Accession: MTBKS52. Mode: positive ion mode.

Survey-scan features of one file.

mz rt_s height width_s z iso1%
353.273 678 1.8e2 10 1 29
333.246 683 2.8e2 14 1 25
505.261 683 8.9e1 5 - -
469.239 683 2.5e2 14 1 29
488.254 683 1.3e2 15 1 44
259.210 684 7.6e1 9 - -
982.549 685 1.8e2 11 1 51
537.309 685 1.0e2 11 - -
478.289 685 2.4e3 11 1 29
546.369 685 8.7e1 4 - -
460.287 686 1.0e2 11 1 25
520.331 689 4.5e3 11 - -
521.343 689 1.6e3 11 - -
1039.687 689 1.3e2 4 1 51
1024.589 689 1.0e2 4 - -
997.632 689 9.8e1 9 1 52
522.336 689 4.0e2 4 - -
452.243 690 1.0e2 11 - -
527.254 690 7.6e1 9 1 37
487.249 692 4.8e2 14 - -
505.260 692 1.1e2 8 - -
546.366 692 1.1e2 3 - -
1056.628 693 8.4e1 4 1 64
353.270 693 6.6e2 11 1 27
537.307 693 3.2e2 11 1 35
532.354 693 1.9e2 11 1 36
1051.618 693 1.8e2 3 1 68
992.616 693 1.6e2 4 1 73
261.226 693 1.6e2 11 1 26
335.262 694 2.3e2 16 - -
542.311 694 8.8e1 7 - -
497.318 694 8.2e1 12 - -
523.354 694 7.6e1 4 - -
546.362 695 1.3e2 4 - -
522.351 696 3.1e2 5 - -
452.248 696 8.1e1 4 1 32
579.289 698 2.1e2 7 1 34
560.386 698 1.3e2 9 - -
538.314 699 8.2e1 5 - -
543.285 700 8.2e1 11 2 42
279.237 703 1.5e2 10 - -
337.279 705 8.2e1 15 1 30
496.344 709 2.5e2 10 - -
523.291 709 1.1e2 9 - -
522.287 711 3.4e2 14 - -
335.264 716 1.2e2 12 - -
507.278 717 1.1e2 14 - -
489.266 718 1.6e2 14 - -
484.388 719 1.1e2 9 1 35
335.281 721 1.9e2 9 1 34
357.265 721 1.0e2 5 - -
357.268 721 1.2e2 10 - -
445.318 721 7.7e1 10 - -
379.311 722 1.0e2 9 - -
366.325 722 8.4e1 7 - -
454.296 725 5.7e2 10 - -
396.337 725 9.2e1 10 - -
440.362 726 1.2e2 11 - -
410.354 726 8.9e1 10 - -
579.298 726 1.7e2 16 1 34
401.290 726 1.4e2 4 1 26
380.339 727 9.3e1 6 1 24
366.329 727 7.8e1 4 - -
496.339 733 1.6e3 10 1 29
522.360 733 3.8e2 9 - -
523.365 735 1.2e2 8 - -
480.312 747 1.7e2 4 1 30
480.318 748 1.6e2 4 1 31
522.357 753 1.3e3 9 1 32
337.278 780 1.5e2 14 - -
546.350 780 8.9e1 6 - -
890.554 781 8.1e1 12 - -
659.373 782 7.7e1 8 1 46
711.475 782 1.4e2 12 - -
873.533 783 1.4e2 8 - -
465.227 783 1.1e2 7 2 55
895.514 783 7.9e1 12 1 47
531.411 784 1.7e2 13 1 39
549.423 784 1.2e2 12 1 32
465.223 784 1.1e2 13 2 55
895.506 784 8.8e1 6 1 43
545.391 785 8.8e1 14 - -
353.275 803 1.6e2 7 1 26
491.283 809 1.0e2 16 - -
465.266 814 1.6e2 18 1 30
509.293 814 7.9e1 18 - -
473.274 815 7.9e1 18 - -
311.263 816 3.6e2 20 1 23
447.257 818 1.0e2 20 - -
524.378 829 1.6e2 6 1 30
445.126 844 1.9e2 5 - -
371.109 844 8.8e1 5 - -
263.242 844 7.5e1 5 - -
485.118 845 8.8e1 6 - -
279.233 849 6.9e2 5 - -
335.156 849 3.0e2 5 1 23
280.241 849 1.6e2 5 - -
333.155 849 1.4e2 5 - -
740.431 852 1.9e2 6 2 61
742.515 853 2.6e2 7 1 46
335.263 853 2.1e2 7 - -
384.697 853 1.2e2 9 - -
806.397 853 9.9e1 7 1 60
733.456 853 8.7e2 8 1 43
497.316 853 3.0e2 6 1 35
550.425 853 2.5e2 9 1 21
811.540 853 8.2e1 4 1 56
383.196 853 8.1e1 8 2 48
531.406 854 1.2e3 8 1 37
711.473 854 9.0e2 8 1 44
739.430 854 2.2e2 7 2 81
271.091 854 1.3e2 5 - -
756.532 854 3.3e2 6 1 48
549.420 855 6.3e2 8 - -
728.500 855 3.8e2 8 1 46
385.195 855 1.5e2 9 2 40
735.461 855 1.2e2 8 - -
813.401 855 8.9e1 8 - -
384.196 855 2.7e2 9 - -
738.429 855 9.3e1 7 - -
625.331 856 1.4e2 9 2 59
693.465 856 1.3e2 8 1 42
271.197 856 1.2e2 8 - -
433.248 857 1.0e2 5 1 28
765.394 857 7.5e1 9 1 53
355.290 857 1.2e2 6 1 40
672.433 857 7.8e1 4 - -
600.421 858 8.7e2 4 1 45
263.241 858 2.0e2 4 1 22
615.410 858 1.5e2 5 - -
337.281 858 1.3e2 6 1 26
581.399 858 7.8e1 6 1 44
245.235 858 7.4e1 6 - -
633.421 858 2.8e2 6 1 38
617.423 858 2.8e2 5 1 35
599.415 858 2.7e2 5 - -
616.418 859 2.3e2 6 - -
505.262 862 1.6e2 11 1 26
537.195 863 1.3e2 26 - -
290.613 863 7.7e1 21 - -
311.263 866 2.7e2 27 - -
270.100 868 1.7e2 23 - -
447.252 869 8.4e2 27 1 26
465.263 870 9.1e2 27 1 26
965.543 870 1.4e2 19 - -
312.269 870 7.6e1 14 - -
271.098 870 9.4e1 21 - -
539.196 872 2.4e2 22 - -
763.466 872 1.5e2 8 1 48
541.198 873 1.0e2 28 - -
758.512 873 9.5e1 8 1 46
483.278 873 9.4e1 25 - -
505.257 873 1.9e2 23 - -
467.276 874 8.0e1 11 - -
256.268 879 2.4e2 5 - -
637.311 880 3.9e2 4 1 34
654.336 880 7.7e1 5 - -
731.439 881 3.5e2 7 1 43
529.393 881 3.1e2 6 1 39
726.486 881 2.2e2 10 1 44
497.313 881 8.9e1 7 - -
448.258 882 1.1e2 6 - -
383.187 882 7.9e1 7 2 51
673.439 885 8.3e1 12 1 53
539.203 888 9.9e1 15 - -
313.278 889 2.1e2 34 - -
282.284 892 1.9e2 5 - -
337.171 900 2.7e2 5 - -
339.170 900 1.1e2 4 - -
335.172 901 1.4e2 5 - -
182.969 902 9.9e1 16 - -
223.993 905 7.5e1 22 1 27
735.472 905 1.2e2 8 - -
141.989 905 8.4e1 12 - -
182.974 906 1.4e2 4 - -
140.998 906 9.5e1 33 - -
143.965 907 1.1e2 62 - -
308.301 907 7.7e1 4 1 29
313.277 908 1.6e2 11 - -
113.018 908 9.2e1 50 - -
182.974 909 1.4e2 27 - -
111.017 910 8.4e2 65 - -
139.991 910 2.2e2 55 - -
184.990 910 1.3e2 27 - -
112.017 911 4.5e2 58 - -
184.993 913 1.4e2 2 - -
111.523 914 1.6e2 50 - -
591.263 914 1.2e2 4 - -
112.520 914 1.1e2 46 - -
829.515 914 1.0e2 7 1 60
182.970 915 1.4e2 5 - -
223.994 915 8.4e1 26 - -
100.510 916 2.3e2 50 - -
589.249 916 1.1e2 6 1 42
113.968 917 8.4e1 58 - -
223.067 918 1.4e2 4 - -
557.176 918 1.2e2 3 1 43
539.169 918 1.1e2 3 - -
371.099 919 1.6e3 4 - -
559.133 919 1.2e3 4 1 53
372.103 919 7.1e2 4 - -
554.179 919 7.0e2 5 1 54
519.143 919 5.8e2 4 1 48
568.195 919 4.9e2 5 1 55
593.280 919 4.8e2 4 1 40
373.103 919 4.7e2 4 1 28
582.212 919 2.8e2 6 1 52
537.158 919 1.9e2 4 - -
575.111 919 1.9e2 4 1 51
591.075 919 1.5e2 4 - -
503.114 919 1.4e2 4 1 46
538.157 919 1.2e2 4 - -
593.073 919 1.1e2 3 1 45
592.071 919 1.0e2 4 - -
445.129 919 7.7e1 4 - -
590.062 919 7.5e1 3 2 60
355.073 919 1.9e2 5 - -
141.986 922 7.4e1 5 - -
110.020 923 1.3e2 65 - -
186.981 924 7.9e1 6 - -
141.964 927 2.0e2 63 - -
441.323 932 1.0e2 5 - -
141.967 933 2.0e2 5 - -
600.420 936 1.3e2 5 1 58
617.423 936 8.9e1 3 1 59
599.413 937 7.4e1 6 - -
182.972 938 1.4e2 4 - -
406.332 941 1.3e2 9 - -
384.350 941 1.1e2 8 - -
338.345 942 3.0e2 10 1 25
182.974 946 1.2e2 16 - -
395.223 947 3.4e2 5 1 25
607.429 948 1.8e2 3 1 39
352.198 948 1.1e2 5 - -
354.199 948 7.6e1 5 - -
393.226 948 1.7e2 5 1 31
395.226 949 3.3e2 5 - -
711.469 951 9.6e1 4 1 38
580.584 953 7.6e1 70 1 48
813.516 956 1.6e2 7 1 49
284.297 958 6.1e2 4 1 23
600.423 960 1.4e2 5 1 44
599.411 960 1.0e2 5 - -
367.288 962 3.5e2 4 1 28
349.281 962 9.5e1 3 - -
310.296 962 1.9e3 2 - -
311.315 962 7.4e2 5 1 16
293.287 962 1.3e2 3 1 28
182.976 964 9.0e1 3 - -
182.973 970 7.9e1 4 - -
337.334 971 1.9e2 4 - -
141.964 971 1.2e2 22 - -
319.304 972 1.8e2 4 1 25
628.196 976 2.7e3 4 1 51
633.153 976 2.4e3 5 1 55
642.215 976 1.0e3 4 1 57
371.104 976 7.1e2 4 1 37
649.129 976 4.4e2 4 1 58
445.124 976 3.0e2 3 1 43
223.068 976 2.8e2 3 1 26
593.162 976 2.4e2 2 1 54
355.072 976 1.5e2 5 - -
611.175 976 1.5e2 4 1 58
594.163 976 1.4e2 4 - -
665.093 976 8.5e1 2 1 55
656.231 976 3.5e2 4 1 62
355.077 976 1.7e2 4 - -
646.215 976 8.3e1 5 - -
612.172 977 9.3e1 4 - -
837.594 984 7.5e1 5 - -
744.592 988 7.7e1 3 1 39
749.538 988 7.6e1 5 1 57
700.570 989 9.3e1 5 - -
705.520 990 8.1e1 5 1 54
610.193 991 8.6e1 9 - -
324.331 992 8.6e1 5 - -
101.072 997 1.4e2 110 - -
391.286 1000 7.0e2 4 1 28
803.549 1000 2.6e2 4 1 51
429.251 1000 7.9e1 5 - -
413.268 1000 9.7e2 4 1 29
279.161 1000 9.5e1 4 - -
149.027 1001 1.4e2 5 1 13
393.301 1002 2.6e2 5 - -
371.313 1002 8.3e1 4 - -
393.304 1002 2.3e2 5 1 30
536.169 1010 7.2e2 5 1 50
391.293 1010 9.2e1 4 - -
542.131 1010 8.4e1 5 - -
551.194 1011 8.0e1 5 - -
541.129 1011 1.3e2 6 - -
550.191 1011 1.0e2 4 - -
957.569 1018 9.4e1 5 - -
702.219 1019 5.7e2 3 1 70
707.178 1019 5.3e2 3 1 60
716.235 1019 2.1e2 3 1 67
723.148 1019 1.0e2 3 - -
706.213 1019 8.2e1 2 - -
705.219 1019 1.5e2 3 - -
339.339 1020 1.9e3 4 - -
675.680 1020 1.7e3 3 1 47
338.872 1020 9.3e2 3 - -
340.363 1020 2.3e2 4 - -
250.182 1020 2.3e2 5 - -
228.200 1020 1.8e2 4 1 18
697.663 1020 7.9e1 4 - -
321.318 1021 4.8e2 4 1 28
338.623 1021 3.8e2 3 - -
406.331 1021 2.4e2 4 - -
266.176 1021 1.5e2 4 - -
360.329 1021 8.2e1 4 - -
959.579 1021 7.9e2 7 1 54
954.624 1021 3.0e2 7 1 62
312.329 1022 2.7e2 4 1 20
933.526 1023 1.0e2 9 1 52
606.600 1027 7.8e1 18 1 43
763.524 1029 3.6e2 7 - -
694.501 1029 3.2e2 6 1 51
685.442 1029 4.8e2 6 1 44
708.519 1029 4.0e2 6 1 51
764.538 1029 3.8e2 6 1 50
701.419 1029 7.5e1 6 - -
750.530 1030 3.8e2 6 1 57
663.461 1030 3.0e2 6 1 47
680.485 1030 9.3e1 5 1 57
747.535 1030 8.0e1 6 - -
700.225 1034 9.0e1 8 1 52
684.211 1035 1.9e2 8 - -
698.228 1035 1.7e2 5 - -
685.215 1036 1.6e2 8 1 69
699.226 1037 1.1e2 10 - -
797.526 1047 3.2e3 3 1 46
792.570 1047 1.1e3 3 1 47
771.475 1047 3.9e2 3 1 52
813.501 1047 3.1e2 3 1 52
613.489 1047 2.5e2 2 1 52
691.410 1047 2.4e2 3 1 42
806.588 1047 1.8e2 4 - -
753.414 1047 1.3e2 2 - -
865.518 1047 9.5e1 3 - -
1573.077 1047 9.3e1 2 - -
606.600 1047 7.7e1 25 - -
731.443 1047 2.6e2 3 1 40
766.511 1047 1.2e2 3 - -
782.196 1056 1.2e2 3 1 79
105.957 1056 7.8e1 14 - -
797.170 1056 9.3e1 4 - -
592.585 1058 7.4e1 15 - -
608.614 1059 7.9e1 34 - -
580.581 1065 7.5e1 16 - -
144.983 1068 5.1e2 14 1 9
103.959 1068 1.7e2 16 - -
486.826 1069 1.2e3 3 1 37
527.853 1069 4.9e2 3 1 39
445.802 1069 3.8e2 2 1 22
450.802 1069 2.9e2 3 - -
484.836 1069 2.0e2 2 - -
504.842 1069 1.1e2 3 - -
508.834 1069 1.1e2 2 - -
525.862 1069 9.6e1 3 - -
448.820 1069 8.3e1 3 - -
493.816 1069 7.9e1 3 - -
149.956 1069 4.6e2 2 - -
341.931 1069 2.6e2 4 - -
299.892 1069 2.5e2 5 - -
491.827 1069 2.4e2 3 - -
115.968 1069 1.3e2 2 - -
312.898 1069 9.4e1 2 - -
102.510 1069 9.3e1 2 - -
306.892 1069 8.8e1 2 - -
182.973 1070 3.7e2 5 - -
300.903 1070 2.2e2 4 - -
223.993 1070 2.0e2 4 - -
462.831 1070 9.1e1 3 - -
270.892 1070 1.2e2 4 - -
282.918 1070 1.1e2 6 - -
165.988 1070 7.8e1 6 - -
241.887 1073 4.3e2 6 1 19
172.961 1073 1.5e2 3 - -
131.935 1073 1.3e2 3 - -
174.960 1074 8.1e1 3 - -
158.963 1076 5.0e2 20 - -
182.984 1076 2.4e2 3 - -
154.993 1076 2.0e2 14 - -
110.020 1076 2.3e2 18 - -
128.955 1076 1.9e2 22 - -
169.982 1077 8.1e1 15 - -
111.983 1077 1.2e2 9 - -
182.988 1079 2.5e2 11 1 11
258.890 1079 1.9e2 26 1 29
130.969 1080 2.9e2 19 1 8
142.966 1080 8.0e1 31 - -
408.793 1081 7.9e1 10 - -
287.895 1081 1.2e2 16 - -
139.969 1082 8.5e1 37 - -
113.963 1083 6.3e2 30 - -
159.972 1083 8.3e1 22 - -
141.959 1084 6.2e2 53 - -
246.868 1090 1.7e2 20 - -
182.984 1098 7.8e1 2 - -
